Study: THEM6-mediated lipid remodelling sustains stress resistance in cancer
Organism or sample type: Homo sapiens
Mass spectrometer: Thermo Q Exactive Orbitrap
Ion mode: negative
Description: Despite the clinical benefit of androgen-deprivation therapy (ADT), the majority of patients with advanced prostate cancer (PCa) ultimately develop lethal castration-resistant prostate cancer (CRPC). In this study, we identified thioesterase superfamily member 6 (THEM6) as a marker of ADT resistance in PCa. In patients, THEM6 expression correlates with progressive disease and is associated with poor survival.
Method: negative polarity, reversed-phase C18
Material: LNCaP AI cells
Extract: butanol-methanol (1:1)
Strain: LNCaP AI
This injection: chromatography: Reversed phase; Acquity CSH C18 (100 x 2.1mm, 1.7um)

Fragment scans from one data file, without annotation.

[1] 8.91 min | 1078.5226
78.959;32,
96.970;100,
176.936;21,
194.947;24,
260.006;3,
427.140;3,
882.566;15,
1050.912;3

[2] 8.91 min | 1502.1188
136.982;3,
211.545;3,
255.233;37,
256.237;5,
281.220;6,
281.249;100,
282.252;27,
323.647;3,
452.275;3,
513.005;3,
517.094;3,
622.661;4,
653.214;4,
716.528;28,
717.529;23,
924.518;3

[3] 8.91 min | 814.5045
78.959;8,
96.970;4,
140.012;3,
152.996;16,
253.217;4,
255.233;37,
281.249;100,
283.265;30,
307.265;10,
419.257;9,
437.268;4,
452.278;4,
716.526;22,
727.531;9

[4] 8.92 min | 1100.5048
78.959;16,
96.969;34,
186.116;7,
198.918;58,
216.929;100,
322.800;9,
702.514;9,
798.795;12

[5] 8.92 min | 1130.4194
90.904;26,
125.090;27,
136.999;25,
204.157;24,
216.928;96,
281.248;37,
285.221;28,
687.910;26,
716.522;93,
836.492;100,
949.633;34

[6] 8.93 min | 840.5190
78.959;5,
152.996;8,
281.249;100,
282.251;4,
309.280;5,
335.295;6,
337.312;6,
742.542;15,
753.546;4

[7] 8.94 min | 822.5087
63.065;4,
115.058;4,
215.893;4,
258.236;5,
261.797;5,
266.738;5,
279.233;22,
305.249;100,
418.267;5,
615.120;5,
638.966;5,
670.203;6,
678.861;5,
724.530;30

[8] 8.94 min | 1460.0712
255.233;5,
281.249;100,
611.984;3,
716.523;13,
742.544;17,
951.327;3,
1033.245;3

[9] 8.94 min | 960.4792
78.959;5,
96.970;18,
99.068;3,
188.220;3,
198.918;12,
281.249;100,
742.542;36,
862.512;14

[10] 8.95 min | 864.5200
96.970;4,
140.012;6,
196.038;4,
259.243;8,
283.264;53,
303.233;100,
304.236;5,
305.249;5,
480.311;8,
766.543;31

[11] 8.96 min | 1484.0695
253.218;12,
255.233;33,
281.249;91,
283.263;40,
303.234;100,
716.526;52,
766.543;71,
813.655;12

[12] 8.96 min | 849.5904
65.941;5,
71.878;7,
78.959;11,
85.918;8,
155.966;8,
241.012;17,
281.250;94,
305.248;39,
306.251;31,
326.073;8,
405.278;58,
751.560;9,
849.594;100

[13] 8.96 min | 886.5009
72.939;4,
96.969;7,
183.075;6,
209.055;6,
283.265;52,
303.233;100,
531.368;8,
592.422;6,
650.316;6,
766.541;20

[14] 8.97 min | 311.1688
81.079;1,
94.863;1,
149.097;2,
183.012;2,
311.169;100

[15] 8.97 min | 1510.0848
196.038;4,
259.242;3,
281.249;100,
283.265;25,
303.234;60,
480.307;3,
742.539;30,
766.539;41,
889.295;3,
1466.039;4

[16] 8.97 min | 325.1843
67.898;1,
183.013;2,
199.211;1,
325.185;100

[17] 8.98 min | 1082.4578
96.970;27,
153.919;15,
172.043;14,
198.917;22,
216.928;60,
283.265;24,
303.233;100,
886.506;79,
957.698;17,
1072.895;15

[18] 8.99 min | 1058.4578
78.959;5,
82.907;4,
96.970;18,
124.971;4,
198.918;28,
216.929;40,
281.249;100,
586.280;5,
742.541;39,
862.505;62

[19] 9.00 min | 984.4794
90.909;9,
96.969;41,
97.931;8,
283.264;61,
303.234;100,
397.695;8,
555.088;9,
766.546;58,
886.497;17

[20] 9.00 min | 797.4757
75.902;4,
78.959;24,
96.960;9,
96.969;5,
152.996;23,
209.249;4,
281.249;100,
417.243;32,
435.250;6,
636.653;5,
699.498;29

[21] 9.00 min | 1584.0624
131.820;3,
138.744;4,
223.664;5,
254.701;4,
281.249;100,
282.252;33,
317.059;5,
356.343;5,
586.590;6,
742.538;36,
743.548;36,
941.359;7,
1152.075;7

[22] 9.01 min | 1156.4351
198.918;19,
216.929;91,
281.249;80,
314.907;38,
742.544;34,
784.663;20,
862.501;100,
964.878;20

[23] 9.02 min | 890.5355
78.959;17,
89.968;4,
96.970;23,
140.012;6,
152.996;9,
217.969;4,
241.012;19,
248.947;5,
283.264;81,
284.268;10,
303.233;100,
305.248;74,
307.266;50,
308.268;24,
309.281;39,
329.249;88,
480.312;7,
775.169;6,
792.559;84,
793.564;7

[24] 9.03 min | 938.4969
78.959;7,
96.969;28,
145.185;4,
198.136;5,
281.249;100,
542.420;6,
718.359;6,
742.540;43,
753.556;8

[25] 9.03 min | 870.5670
78.959;32,
96.942;6,
96.970;100,
108.871;5,
452.391;5,
495.962;6

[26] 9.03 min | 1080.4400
78.959;17,
86.956;7,
96.970;36,
128.847;8,
155.001;7,
198.918;10,
211.781;8,
216.928;33,
262.106;8,
281.249;100,
297.837;7,
300.865;24,
318.874;11,
394.154;8,
518.013;8,
519.088;8,
558.438;8,
742.542;55,
964.461;28

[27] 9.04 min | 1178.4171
87.867;14,
96.969;13,
135.867;16,
216.929;26,
281.247;100,
300.867;66,
318.876;67,
336.887;34,
355.871;15,
402.111;15,
487.695;17,
609.448;17,
742.540;74,
964.458;54,
1151.509;17

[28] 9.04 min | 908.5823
78.959;33,
96.970;100

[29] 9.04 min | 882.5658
78.959;33,
85.042;4,
96.970;100,
100.909;4,
112.986;5,
130.965;3,
281.248;8,
307.264;16,
378.991;5,
393.271;4

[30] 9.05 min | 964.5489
78.959;28,
96.970;100,
176.936;16,
194.947;12,
334.034;3

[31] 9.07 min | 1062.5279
78.959;27,
96.970;100,
176.936;27,
189.124;3,
191.176;4,
194.947;18,
364.328;3,
429.228;5,
555.632;4,
866.568;19,
913.259;4

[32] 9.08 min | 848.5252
69.015;4,
78.959;6,
84.918;3,
88.873;4,
115.150;3,
119.880;4,
140.012;4,
147.075;3,
168.043;4,
243.162;3,
299.941;4,
303.234;5,
305.251;24,
331.265;100,
333.279;4,
436.284;6,
750.547;30,
773.914;4,
828.291;4

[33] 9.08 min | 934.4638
73.012;7,
78.959;27,
83.048;8,
93.009;6,
96.970;57,
106.052;6,
164.957;11,
198.918;12,
209.129;8,
216.929;9,
253.218;100,
255.233;8,
281.249;31,
283.264;45,
695.142;7,
716.527;45,
836.486;12

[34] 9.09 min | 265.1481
96.960;30,
265.148;100

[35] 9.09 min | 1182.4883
96.970;35,
118.981;10,
123.916;9,
179.138;9,
198.918;48,
216.929;100,
283.284;9,
350.669;10,
867.083;12,
1086.384;11

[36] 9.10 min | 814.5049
78.959;9,
96.970;6,
140.012;3,
152.996;19,
253.218;100,
255.233;7,
279.233;4,
281.249;32,
283.265;42,
305.249;75,
307.264;5,
311.295;9,
419.258;5,
466.331;10,
480.311;4,
716.526;24,
727.532;8,
754.579;17

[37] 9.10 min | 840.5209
78.959;23,
96.970;35,
140.012;3,
152.996;28,
253.217;12,
255.233;8,
279.233;28,
281.249;100,
282.252;4,
283.264;51,
305.249;38,
307.265;21,
309.280;6,
333.280;13,
337.312;13,
419.258;13,
437.269;6,
469.271;4,
473.305;4,
492.349;4,
742.542;29,
753.547;18,
780.594;10

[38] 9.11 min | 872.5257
78.959;7,
96.970;10,
113.032;4,
229.198;4,
283.243;55,
287.159;5,
308.328;4,
327.233;100,
446.304;8,
450.361;5,
464.315;36,
673.037;6,
774.547;53

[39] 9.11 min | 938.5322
78.959;24,
96.970;100,
176.936;10,
194.947;13,
281.248;9,
283.265;11,
337.309;4,
419.257;4,
753.546;11,
840.576;4

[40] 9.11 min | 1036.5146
78.959;28,
96.970;100,
176.936;19,
194.947;28,
742.545;4,
807.656;4,
827.862;4,
840.565;9

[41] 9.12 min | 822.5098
78.959;3,
96.970;4,
305.249;100,
306.252;4,
418.273;4,
436.283;13,
724.531;24

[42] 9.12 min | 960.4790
78.959;14,
96.970;75,
198.918;49,
216.929;30,
253.218;9,
279.233;70,
281.249;100,
283.265;34,
295.025;7,
307.264;42,
428.131;8,
742.545;91,
781.519;8,
862.497;45

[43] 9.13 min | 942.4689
78.959;10,
96.970;19,
198.918;5,
216.928;3,
305.249;100,
436.283;11,
724.534;39,
844.492;16

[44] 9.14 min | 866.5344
78.959;23,
96.970;49,
152.996;21,
279.233;15,
281.249;89,
305.249;3,
307.265;100,
309.279;13,
331.266;3,
335.295;4,
337.310;12,
361.311;10,
363.326;4,
768.558;36,
779.562;12

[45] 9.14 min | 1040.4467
96.969;23,
198.918;25,
216.929;45,
253.713;6,
305.249;100,
692.980;6,
724.530;36,
844.497;50

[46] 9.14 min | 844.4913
78.959;4,
96.969;11,
254.040;3,
269.247;4,
281.249;70,
295.265;32,
305.249;100,
436.284;14,
644.933;3,
691.000;3,
724.529;16,
784.593;14

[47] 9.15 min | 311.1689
65.914;1,
67.950;1,
95.091;1,
148.933;1,
183.012;2,
311.169;100

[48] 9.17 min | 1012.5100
78.959;20,
87.941;4,
96.970;100,
152.857;4,
176.936;26,
194.946;30,
816.559;7,
976.089;6

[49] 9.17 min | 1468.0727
161.987;7,
164.172;9,
242.190;8,
249.740;10,
279.233;41,
281.248;40,
305.250;100,
724.530;47,
742.545;20,
843.705;10

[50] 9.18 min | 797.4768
78.959;12,
90.952;7,
96.960;12,
110.046;7,
152.996;49,
281.250;100,
339.285;7,
417.239;26,
625.480;8,
699.494;14

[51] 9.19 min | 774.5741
78.959;22,
327.234;7,
405.278;100,
406.280;5,
423.290;13,
687.535;19
